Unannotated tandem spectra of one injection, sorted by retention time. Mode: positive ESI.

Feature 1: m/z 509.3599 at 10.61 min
(149.134,11) (151.083,14) (176.070,20) (185.892,11) (227.114,13) (283.261,18) (285.113,12) (285.707,13) (303.111,11) (397.232,18) (427.203,10) (443.353,11) (462.149,11) (469.327,19) (489.438,10) (507.229,12) (507.326,26) (509.361,100)

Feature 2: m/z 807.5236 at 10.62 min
(148.933,12) (158.970,11) (169.046,12) (265.098,11) (273.074,11) (275.085,12) (281.045,13) (311.108,19) (311.133,14) (321.179,12) (350.175,13) (369.198,13) (427.334,11) (441.244,12) (445.121,14) (685.451,12) (805.516,38) (807.518,100)

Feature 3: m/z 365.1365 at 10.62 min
(61.899,31) (90.977,49) (144.139,31) (163.003,33) (183.183,100) (184.885,49) (185.171,39) (232.002,39) (243.099,30) (257.869,24) (263.192,32) (284.294,33) (296.081,15) (349.342,32) (363.161,41) (363.339,23) (365.133,43)

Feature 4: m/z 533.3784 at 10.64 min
(107.084,12) (127.077,11) (139.095,13) (141.100,12) (222.141,11) (244.853,12) (266.177,19) (282.279,100) (299.305,30) (299.343,11) (378.297,21) (421.262,11) (458.182,11) (531.303,15) (531.351,17) (531.389,16) (531.440,13) (533.379,70)

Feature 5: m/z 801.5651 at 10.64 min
(87.044,16) (101.094,21) (143.105,20) (199.112,18) (233.105,15) (293.099,16) (293.133,15) (293.170,25) (342.218,18) (343.113,15) (464.313,15) (488.738,17) (497.257,18) (548.322,16) (611.425,16) (651.068,18) (741.544,22) (801.555,100)

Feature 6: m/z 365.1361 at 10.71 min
(80.944,71) (90.977,72) (109.104,90) (111.121,50) (114.089,69) (132.103,53) (162.040,67) (184.191,59) (190.034,53) (233.184,55) (239.086,77) (252.013,55) (285.297,72) (347.065,51) (349.335,64) (350.324,55) (363.153,100) (363.207,59)

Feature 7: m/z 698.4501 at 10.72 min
(118.094,67) (157.124,100) (186.124,84) (200.118,88) (206.138,70) (226.958,81) (281.295,69) (310.850,67) (316.211,67) (322.199,79) (359.771,77) (371.149,74) (454.167,71) (471.362,74) (572.312,72) (619.906,92) (629.311,100) (698.460,85)

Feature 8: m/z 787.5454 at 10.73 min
(204.136,10) (226.955,10) (258.165,12) (317.275,10) (379.226,13) (387.255,10) (471.266,10) (563.231,10) (706.554,14) (721.464,11) (727.527,34) (728.524,19) (731.505,10) (762.500,16) (784.521,10) (785.500,23) (786.003,21) (787.543,100)

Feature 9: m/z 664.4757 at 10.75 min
(216.139,12) (260.125,7) (278.137,10) (279.141,8) (293.248,7) (311.284,7) (336.215,8) (440.223,20) (441.236,11) (492.334,9) (508.424,7) (523.475,8) (550.375,18) (552.353,30) (553.355,26) (661.459,12) (662.484,20) (664.477,100)

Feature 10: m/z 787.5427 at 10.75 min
(87.046,21) (112.118,21) (177.113,21) (247.157,29) (319.226,20) (352.257,21) (480.241,22) (620.999,21) (727.526,83) (728.522,74) (756.599,21) (768.015,22) (783.574,20) (785.400,20) (785.502,32) (785.543,40) (786.016,34) (787.544,100)

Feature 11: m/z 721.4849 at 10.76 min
(125.019,8) (223.102,9) (239.092,14) (265.065,9) (267.086,34) (268.119,10) (285.099,12) (297.163,9) (335.204,9) (397.235,10) (499.361,8) (578.530,11) (607.348,14) (661.458,17) (679.503,9) (695.458,8) (719.468,51) (721.485,100)

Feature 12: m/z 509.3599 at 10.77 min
(160.972,4) (215.175,4) (229.071,5) (254.002,4) (284.824,5) (285.105,8) (327.948,5) (367.294,4) (371.163,5) (375.208,5) (397.234,36) (398.235,7) (469.335,5) (470.316,4) (470.397,4) (506.450,5) (507.337,15) (509.360,100)

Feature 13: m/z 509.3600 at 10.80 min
(107.965,7) (155.072,6) (228.235,6) (239.105,6) (283.189,6) (283.275,6) (285.110,15) (304.802,6) (324.209,8) (384.229,6) (397.234,21) (398.242,12) (459.022,6) (469.332,9) (471.331,11) (494.496,6) (507.330,15) (509.359,100)

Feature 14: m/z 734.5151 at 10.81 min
(87.048,14) (107.087,9) (132.987,10) (291.203,10) (321.211,10) (362.173,10) (372.152,10) (377.236,9) (402.786,9) (450.261,11) (462.773,9) (497.342,9) (502.423,10) (552.974,12) (612.420,10) (621.302,9) (732.570,11) (734.515,100)

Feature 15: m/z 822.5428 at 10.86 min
(133.092,14) (157.098,15) (178.032,16) (191.077,14) (194.136,14) (249.105,14) (283.118,35) (323.112,15) (381.184,27) (465.188,18) (655.398,14) (678.442,17) (759.496,17) (806.996,14) (818.655,18) (819.522,50) (820.538,36) (822.546,100)

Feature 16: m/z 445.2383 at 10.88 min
(121.105,12) (158.960,11) (161.039,12) (177.073,19) (184.885,13) (336.246,12) (341.189,15) (341.214,14) (360.161,16) (399.236,58) (400.241,11) (423.298,13) (427.378,15) (442.349,14) (443.179,12) (443.334,20) (443.434,13) (445.242,100)

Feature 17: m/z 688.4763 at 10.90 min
(88.125,14) (184.896,12) (231.031,13) (268.195,13) (296.181,13) (330.242,13) (335.213,13) (396.238,13) (415.229,12) (469.240,14) (503.452,14) (563.453,12) (565.276,12) (576.345,14) (631.525,13) (685.443,43) (686.436,24) (688.473,100)

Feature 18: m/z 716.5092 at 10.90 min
(104.072,13) (131.039,12) (132.101,11) (162.099,14) (195.130,12) (198.084,18) (229.872,15) (335.216,67) (336.230,18) (357.155,12) (391.284,22) (394.980,13) (493.824,12) (505.345,12) (577.514,15) (604.386,14) (714.491,18) (716.514,100)

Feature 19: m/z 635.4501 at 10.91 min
(136.912,2) (200.957,2) (209.112,2) (221.153,3) (327.135,2) (353.124,2) (521.240,2) (521.312,14) (522.317,5) (523.324,26) (523.385,2) (524.327,6) (578.384,3) (579.386,5) (609.743,3) (621.141,3) (633.435,34) (635.451,100)

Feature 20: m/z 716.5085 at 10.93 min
(131.029,12) (153.940,18) (254.116,12) (254.154,14) (279.151,23) (335.216,50) (336.220,12) (391.279,14) (442.178,13) (450.324,13) (483.367,12) (503.315,16) (544.374,14) (562.439,16) (575.498,12) (604.402,12) (613.011,12) (716.511,100)

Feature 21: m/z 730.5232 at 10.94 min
(118.086,7) (120.963,7) (197.087,9) (237.083,7) (239.091,8) (246.149,6) (321.094,6) (589.483,8) (618.397,17) (622.389,10) (673.464,11) (685.447,8) (727.464,13) (728.002,7) (728.458,15) (728.511,31) (728.999,7) (730.521,100)

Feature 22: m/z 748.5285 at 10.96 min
(157.122,8) (228.081,9) (239.009,7) (242.287,7) (286.173,7) (324.110,7) (341.212,9) (553.388,9) (577.425,7) (590.389,7) (636.419,10) (649.355,7) (666.519,14) (688.352,11) (688.511,26) (689.515,25) (746.498,8) (748.531,100)

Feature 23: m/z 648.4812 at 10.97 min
(190.125,32) (242.284,23) (262.140,23) (286.143,100) (286.185,23) (304.152,32) (305.152,23) (322.170,22) (342.215,23) (378.229,94) (379.225,36) (406.224,47) (407.224,24) (417.276,19) (490.351,23) (535.325,24) (537.368,19) (648.477,53)

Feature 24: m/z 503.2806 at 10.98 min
(111.050,12) (175.139,11) (184.894,13) (201.162,11) (272.981,10) (341.201,14) (381.172,10) (393.258,17) (401.374,11) (437.262,11) (457.284,27) (463.474,10) (471.361,11) (501.321,18) (501.335,20) (501.354,17) (501.364,17) (503.286,100)

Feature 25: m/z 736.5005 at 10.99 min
(195.098,19) (221.078,17) (237.076,20) (239.093,44) (257.098,18) (281.097,16) (293.169,16) (302.245,12) (380.240,13) (392.280,12) (492.337,13) (675.481,16) (676.480,17) (686.895,11) (732.518,16) (733.478,53) (734.502,76) (736.499,100)

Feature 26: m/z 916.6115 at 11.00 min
(145.083,19) (164.922,22) (206.137,20) (233.171,15) (286.990,15) (513.216,15) (540.967,19) (553.373,15) (621.433,15) (649.423,17) (823.802,15) (833.645,17) (845.083,15) (912.568,18) (913.660,22) (914.589,63) (914.674,22) (916.611,100)

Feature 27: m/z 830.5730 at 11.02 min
(87.046,12) (115.078,10) (157.125,12) (210.069,10) (295.117,12) (319.202,11) (334.165,22) (346.167,12) (465.285,15) (498.893,13) (636.449,10) (658.421,13) (764.013,10) (827.469,11) (828.559,29) (828.664,13) (829.031,11) (830.568,100)

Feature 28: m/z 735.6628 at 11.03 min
(193.126,11) (221.129,8) (234.144,4) (237.129,9) (238.131,5) (239.144,25) (240.146,4) (257.158,7) (622.528,4) (623.502,5) (673.618,5) (675.635,4) (676.625,6) (731.688,9) (733.648,20) (733.746,7) (734.148,9) (735.665,100)

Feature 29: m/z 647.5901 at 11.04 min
(190.165,12) (193.093,11) (211.109,11) (229.122,10) (276.221,12) (286.207,10) (304.223,16) (322.238,10) (350.237,12) (378.308,11) (423.291,8) (434.386,9) (462.387,9) (475.395,10) (535.447,23) (621.563,8) (645.628,9) (647.592,100)

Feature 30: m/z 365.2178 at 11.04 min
(80.963,91) (90.997,89) (93.091,56) (128.172,81) (163.090,51) (181.203,75) (184.207,67) (213.223,49) (233.002,47) (308.221,65) (349.389,100)

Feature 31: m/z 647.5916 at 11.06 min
(165.095,9) (190.163,12) (193.093,13) (194.093,10) (211.107,49) (212.109,8) (229.122,34) (230.121,10) (286.207,12) (304.222,12) (350.236,9) (351.240,8) (378.312,10) (423.293,11) (535.442,17) (587.558,18) (645.637,15) (647.589,100)

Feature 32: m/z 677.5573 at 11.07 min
(95.107,14) (109.126,13) (132.137,13) (135.032,15) (252.968,13) (323.184,13) (409.329,16) (473.150,14) (495.370,19) (589.888,14) (590.153,15) (591.511,13) (616.626,14) (618.610,17) (674.638,20) (675.638,39) (675.743,15) (677.555,100)

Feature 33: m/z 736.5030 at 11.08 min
(153.056,17) (221.080,43) (237.080,29) (239.091,52) (240.098,18) (281.094,17) (297.099,21) (410.264,17) (461.405,19) (479.326,23) (621.367,24) (648.427,19) (673.481,31) (732.539,19) (733.484,71) (733.979,17) (734.495,97) (736.504,100)

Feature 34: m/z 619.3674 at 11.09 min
(79.055,23) (121.098,15) (161.090,13) (173.117,14) (234.168,19) (239.122,15) (244.980,15) (294.250,16) (327.328,13) (340.356,19) (359.988,14) (463.183,17) (485.303,14) (584.914,17) (616.562,16) (617.461,23) (617.498,13) (619.362,100)

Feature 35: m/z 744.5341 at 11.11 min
(101.077,19) (136.080,14) (203.133,13) (205.889,14) (215.144,17) (254.076,13) (271.079,13) (308.148,13) (315.111,13) (344.224,13) (438.766,13) (568.358,16) (579.282,13) (632.410,22) (636.418,13) (742.514,22) (742.977,15) (744.537,100)

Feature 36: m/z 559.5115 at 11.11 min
(97.067,12) (118.083,11) (177.088,14) (216.920,10) (272.780,11) (282.287,11) (293.302,11) (307.168,12) (366.961,12) (376.956,12) (392.190,10) (411.278,11) (515.310,21) (523.517,11) (557.373,15) (557.443,20) (557.495,17) (559.513,100)

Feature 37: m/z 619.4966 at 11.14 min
(168.111,18) (192.083,18) (233.222,20) (312.980,21) (326.873,18) (332.363,18) (342.292,18) (495.932,18) (548.514,19) (563.100,21) (573.480,25) (585.689,21) (616.512,24) (616.701,25) (616.749,18) (617.541,19) (617.591,27) (619.495,100)

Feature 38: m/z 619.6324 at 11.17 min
(163.063,13) (180.978,12) (221.226,13) (233.281,11) (343.334,12) (344.260,12) (354.379,14) (357.297,13) (371.347,15) (401.480,15) (439.470,13) (459.385,12) (497.485,13) (560.762,15) (573.602,15) (617.556,11) (617.813,12) (619.634,100)

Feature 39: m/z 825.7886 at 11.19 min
(193.205,25) (227.008,24) (265.263,23) (270.207,23) (309.202,23) (316.227,34) (332.221,27) (334.242,64) (352.250,100) (353.272,33) (407.319,25) (412.282,25) (477.421,25) (556.236,28) (732.639,23) (770.722,31) (821.720,31) (825.779,86)

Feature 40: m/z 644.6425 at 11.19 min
(101.116,12) (167.106,28) (195.107,35) (211.108,28) (213.122,100) (229.121,12) (231.145,13) (279.214,12) (325.281,13) (423.289,19) (475.406,15) (477.427,19) (496.436,14) (531.474,13) (535.440,72) (587.556,18) (589.587,15) (641.637,19)

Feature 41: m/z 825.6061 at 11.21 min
(277.110,15) (298.185,17) (333.146,12) (334.168,100) (335.171,12) (352.177,19) (394.191,14) (581.350,14) (584.340,13) (718.415,14) (768.547,13) (770.546,18) (801.609,15) (822.525,18) (822.570,14) (823.536,15) (823.590,15) (825.599,73)

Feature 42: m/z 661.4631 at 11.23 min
(149.058,10) (186.119,10) (187.888,12) (208.132,13) (295.190,10) (297.202,14) (387.054,10) (401.198,12) (477.320,21) (478.318,10) (479.318,17) (489.319,15) (538.583,11) (549.344,12) (550.339,11) (551.324,10) (659.507,12) (661.461,100)

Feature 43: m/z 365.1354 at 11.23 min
(90.975,72) (156.931,76) (157.080,56) (162.047,54) (164.109,54) (172.030,100) (208.137,94) (222.102,67) (224.967,83) (243.123,65) (290.168,40) (296.121,62) (305.152,58) (324.321,69) (326.339,89) (349.319,58) (361.377,65) (365.132,54)

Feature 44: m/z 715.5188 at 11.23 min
(185.073,19) (186.127,23) (211.203,19) (216.918,18) (261.092,19) (431.312,17) (447.307,19) (497.271,22) (515.444,18) (517.368,20) (589.453,18) (647.445,18) (649.455,28) (660.353,18) (661.352,31) (673.504,17) (713.350,24) (715.516,100)

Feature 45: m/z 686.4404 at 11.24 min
(117.092,62) (164.032,36) (186.121,34) (200.114,31) (206.135,31) (247.822,30) (248.164,30) (251.170,31) (342.906,31) (359.268,35) (378.838,31) (429.097,47) (433.312,29) (590.065,29) (683.430,100) (683.617,29) (684.441,91) (686.433,55)

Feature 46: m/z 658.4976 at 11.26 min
(158.965,39) (179.145,39) (181.127,45) (197.080,64) (221.075,40) (225.070,69) (267.156,48) (283.264,44) (295.150,41) (306.244,52) (396.212,44) (437.190,40) (477.318,100) (478.312,71) (479.318,46) (549.334,76) (549.415,44) (658.494,73)

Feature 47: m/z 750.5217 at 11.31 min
(218.920,10) (233.172,14) (239.101,9) (251.092,25) (252.101,13) (253.104,27) (269.100,21) (309.152,9) (636.399,9) (686.509,10) (687.485,11) (688.501,30) (689.501,17) (746.541,40) (747.504,97) (748.521,100) (749.014,10) (750.522,43)

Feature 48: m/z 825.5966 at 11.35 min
(173.112,10) (216.919,8) (239.261,8) (306.209,9) (333.156,8) (334.163,10) (379.733,10) (389.202,12) (394.182,9) (414.471,9) (423.308,8) (477.313,30) (486.361,9) (674.460,9) (754.566,8) (757.559,8) (823.579,10) (825.598,100)

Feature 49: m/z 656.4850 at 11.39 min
(98.063,6) (179.076,6) (191.129,6) (197.081,6) (225.077,9) (264.119,8) (302.021,6) (322.120,8) (338.987,7) (380.311,6) (432.237,11) (434.254,7) (536.195,7) (544.353,45) (545.368,8) (546.381,16) (547.369,6) (656.484,100)

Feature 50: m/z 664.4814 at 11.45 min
(188.099,4) (225.078,9) (233.184,6) (258.163,5) (302.205,5) (343.242,5) (468.199,4) (473.431,5) (510.564,6) (562.029,5) (599.755,5) (604.462,5) (627.342,5) (628.391,5) (660.501,9) (661.464,100) (662.467,84) (664.484,20)

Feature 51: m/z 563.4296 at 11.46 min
(107.967,18) (281.295,24) (282.285,19) (282.321,16) (290.950,16) (309.318,18) (327.346,29) (339.202,22) (357.156,20) (381.266,17) (451.304,38) (458.272,16) (482.429,16) (515.320,26) (560.518,23) (561.328,99) (561.396,23) (563.433,100)

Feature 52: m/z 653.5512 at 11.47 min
(158.969,16) (163.116,15) (191.125,12) (192.138,24) (225.079,17) (236.130,24) (254.133,18) (262.108,21) (262.178,11) (264.124,100) (265.129,25) (283.140,12) (320.114,13) (411.855,12) (524.037,11) (544.361,38) (545.361,29) (546.367,19)

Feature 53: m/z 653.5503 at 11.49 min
(120.968,10) (165.128,15) (176.067,13) (190.125,13) (208.134,13) (225.078,14) (236.134,13) (243.085,17) (262.109,16) (264.125,100) (265.132,17) (282.134,32) (314.219,9) (432.238,15) (544.363,23) (545.363,9) (546.379,34) (651.567,11)

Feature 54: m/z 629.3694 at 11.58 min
(87.040,4) (90.976,4) (106.967,5) (175.037,8) (175.134,4) (214.902,4) (220.953,6) (244.165,5) (309.277,4) (394.228,4) (405.870,4) (441.207,4) (476.652,4) (490.439,4) (554.360,6) (575.246,4) (591.001,4) (629.371,100)

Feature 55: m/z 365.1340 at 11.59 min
(64.076,49) (91.950,50) (107.968,47) (144.138,51) (157.103,53) (161.019,92) (162.052,71) (166.160,100) (188.076,58) (234.755,36) (255.063,78) (262.884,43) (282.288,43) (349.314,78) (363.193,63) (365.135,38)

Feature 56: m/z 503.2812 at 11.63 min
(147.080,15) (196.869,16) (205.046,20) (213.007,16) (230.010,16) (242.844,15) (276.160,15) (281.825,15) (304.982,16) (371.161,19) (399.240,30) (412.280,16) (438.268,16) (446.257,18) (457.279,27) (458.281,25) (501.330,22) (503.282,100)

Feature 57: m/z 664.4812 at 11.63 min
(157.122,16) (185.136,17) (186.116,19) (214.134,15) (216.916,16) (226.947,17) (227.008,15) (229.140,27) (243.120,19) (282.329,20) (337.918,15) (446.400,15) (468.202,15) (610.084,19) (661.465,100) (661.593,16) (662.468,55) (664.482,85)

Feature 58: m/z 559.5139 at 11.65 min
(139.035,21) (191.030,15) (220.960,18) (226.950,15) (291.946,16) (301.893,16) (325.385,16) (337.166,27) (419.219,14) (422.233,18) (449.345,20) (515.326,15) (537.875,15) (548.322,15) (556.480,14) (557.495,28) (557.540,19) (559.512,100)

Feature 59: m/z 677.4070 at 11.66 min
(91.056,11) (109.101,12) (123.115,17) (184.884,11) (257.967,13) (282.322,16) (287.989,11) (292.109,13) (304.125,11) (347.242,11) (385.192,14) (428.789,13) (495.260,14) (520.439,11) (526.461,13) (576.388,12) (675.483,18) (677.409,100)

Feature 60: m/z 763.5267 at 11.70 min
(130.161,11) (156.093,12) (175.131,12) (186.124,11) (229.144,16) (253.288,12) (262.121,11) (282.128,11) (313.204,11) (345.184,14) (383.281,11) (594.297,12) (650.475,12) (652.416,19) (758.999,11) (759.563,16) (761.531,21) (763.529,100)

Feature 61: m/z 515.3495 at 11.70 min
(147.079,14) (197.080,10) (256.266,10) (276.265,11) (283.264,11) (289.183,12) (295.136,13) (311.076,11) (312.835,10) (324.926,11) (429.274,10) (471.288,20) (479.547,13) (512.325,12) (512.395,11) (513.411,17) (513.503,10) (515.353,100)

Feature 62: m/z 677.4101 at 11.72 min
(163.105,10) (177.092,15) (193.121,13) (197.070,14) (242.284,10) (249.142,15) (265.180,13) (273.176,9) (415.167,10) (504.344,9) (562.395,9) (563.423,9) (568.327,13) (618.347,10) (656.349,12) (674.992,10) (675.468,9) (677.405,100)

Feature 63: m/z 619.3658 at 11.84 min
(89.062,16) (97.102,14) (117.091,15) (149.063,20) (159.125,17) (175.147,15) (282.252,15) (378.185,13) (387.235,15) (419.341,14) (474.313,18) (525.344,13) (558.025,20) (573.364,21) (616.552,15) (617.422,22) (617.468,56) (619.367,100)

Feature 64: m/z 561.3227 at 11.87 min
(107.967,12) (135.004,13) (213.870,15) (228.923,16) (256.268,14) (270.962,13) (358.150,14) (393.019,12) (457.283,13) (515.318,29) (516.317,26) (558.482,14) (558.583,12) (559.126,13) (559.307,14) (559.377,75) (559.518,34) (561.326,100)

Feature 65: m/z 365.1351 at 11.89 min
(107.089,86) (158.965,60) (161.019,81) (175.037,32) (181.082,66) (184.064,71) (184.180,92) (216.848,100) (217.977,33) (220.086,52) (233.986,81) (236.872,93) (264.267,58) (320.267,56) (320.335,90) (349.312,45) (361.340,58) (365.133,53)

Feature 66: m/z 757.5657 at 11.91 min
(171.148,10) (175.029,11) (233.175,14) (331.195,10) (350.799,10) (374.275,10) (392.262,11) (417.235,9) (433.242,16) (447.282,10) (516.329,9) (536.985,10) (543.356,9) (556.155,9) (646.443,9) (733.483,10) (755.479,10) (757.566,100)

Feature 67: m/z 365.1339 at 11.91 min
(90.977,64) (107.962,68) (158.966,92) (160.039,50) (162.998,81) (163.064,33) (183.186,97) (184.887,50) (213.010,33) (226.948,67) (277.221,88) (305.068,100) (307.152,50) (324.324,56) (347.145,60) (361.744,42) (365.137,100)

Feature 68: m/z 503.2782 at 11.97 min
(145.900,10) (176.069,9) (184.888,17) (199.097,10) (230.121,11) (236.977,9) (283.197,9) (301.201,10) (371.148,11) (421.239,11) (444.191,11) (457.272,20) (500.118,10) (500.412,11) (501.331,17) (501.370,17) (501.418,13) (503.278,100)

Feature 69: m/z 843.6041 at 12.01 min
(200.129,10) (203.126,8) (226.944,8) (260.159,10) (397.330,8) (408.213,8) (414.260,8) (418.272,9) (439.180,8) (463.384,8) (545.370,7) (573.133,8) (640.429,7) (685.465,9) (759.056,8) (762.615,8) (841.587,9) (843.604,100)

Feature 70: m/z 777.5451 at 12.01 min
(101.068,9) (117.098,10) (179.180,10) (226.952,9) (268.100,10) (283.088,10) (285.099,13) (342.160,11) (403.991,10) (409.286,9) (456.979,9) (521.396,13) (530.762,10) (677.908,9) (715.516,13) (717.522,10) (775.534,42) (777.549,100)

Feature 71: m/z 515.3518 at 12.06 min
(90.976,16) (95.084,14) (107.969,11) (107.987,16) (176.064,17) (178.024,12) (185.886,11) (213.007,14) (256.265,12) (283.263,19) (315.108,12) (357.161,11) (379.183,13) (457.316,14) (481.269,11) (482.282,13) (513.410,21) (515.356,100)

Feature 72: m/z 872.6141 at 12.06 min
(87.043,17) (117.091,19) (203.126,20) (232.905,19) (233.178,17) (239.144,17) (290.179,18) (307.204,19) (316.203,19) (334.165,20) (396.993,24) (450.276,17) (487.451,21) (532.321,26) (541.274,19) (611.735,20) (870.598,17) (872.617,100)

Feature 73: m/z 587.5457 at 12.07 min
(120.987,13) (135.115,16) (151.151,16) (174.940,12) (191.179,13) (192.944,12) (237.107,14) (242.853,12) (249.010,13) (270.239,13) (340.987,15) (361.340,12) (423.238,12) (445.271,12) (459.312,12) (519.327,16) (585.532,14) (587.545,100)

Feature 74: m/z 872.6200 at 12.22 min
(117.096,11) (175.134,8) (206.092,9) (333.155,8) (355.195,11) (360.132,12) (380.178,8) (396.822,7) (420.213,9) (440.960,7) (446.983,7) (528.364,7) (763.471,7) (795.611,7) (869.568,8) (870.602,19) (870.961,9) (872.620,100)

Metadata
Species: Pseudomonas aeruginosa
Instrument: maXis
Preparation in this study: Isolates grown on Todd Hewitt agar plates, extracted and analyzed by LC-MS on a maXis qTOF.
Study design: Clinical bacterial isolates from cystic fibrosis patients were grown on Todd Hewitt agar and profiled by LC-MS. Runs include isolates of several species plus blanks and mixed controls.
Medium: Todd Hewitt agar
Material: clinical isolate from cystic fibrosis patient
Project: CF Strains Todd Hewitt Agar
